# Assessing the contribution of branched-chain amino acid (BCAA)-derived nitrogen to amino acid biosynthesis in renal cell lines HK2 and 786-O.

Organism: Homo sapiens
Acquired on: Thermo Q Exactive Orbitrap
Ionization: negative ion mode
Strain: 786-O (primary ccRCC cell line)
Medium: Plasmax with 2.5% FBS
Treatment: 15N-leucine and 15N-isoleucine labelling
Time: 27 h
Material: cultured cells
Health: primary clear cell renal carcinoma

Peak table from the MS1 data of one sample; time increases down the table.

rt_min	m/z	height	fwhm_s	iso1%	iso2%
14.68	342.044	1.1e5	12	-	-
14.68	110.024	8.9e4	155	-	-
14.70	321.058	5.0e5	12	14	-
14.70	123.902	4.6e5	17	-	-
14.70	303.047	1.4e5	9	-	-
14.70	216.051	8.3e4	12	-	-
14.73	196.903	3.3e5	137	-	-
14.73	78.919	1.9e5	43	-	-
14.75	219.141	4.9e4	49	-	-
14.77	117.928	3.6e5	37	-	-
14.79	105.936	6.3e5	49	-	-
14.79	123.902	4.1e5	9	-	-
14.79	76.970	2.2e5	31	-	-
14.79	125.900	1.4e5	17	-	-
14.79	194.897	5.7e4	53	-	-
14.83	338.988	1.8e5	94	-	-
14.85	280.873	1.1e5	160	-	-
14.85	258.891	1.1e5	173	-	-
14.88	146.965	4.6e5	23	-	-
14.92	117.928	3.5e5	35	-	-
14.94	76.970	2.2e5	13	-	-
14.96	85.029	2.5e5	50	-	-
15.03	123.902	4.7e5	9	-	-
15.03	78.959	3.3e5	26	-	-
15.03	98.024	2.7e5	89	-	-
15.03	115.040	2.2e5	31	-	-
15.03	115.003	1.0e5	16	-	-
15.03	485.198	6.4e4	10	-	-
15.03	219.208	4.9e4	13	-	-
15.03	252.485	4.6e4	8	-	-
15.05	96.960	1.5e5	27	-	-
15.07	144.975	4.7e5	15	-	-
15.07	96.978	1.8e5	8	-	-
15.07	154.037	5.6e4	211	-	-
15.11	137.035	5.8e4	223	-	-
15.13	94.993	4.0e5	39	-	-
15.13	521.982	1.9e5	66	-	-
15.13	125.900	1.8e5	22	-	-
15.15	154.947	5.3e5	196	-	-
15.15	173.957	2.7e5	196	-	-
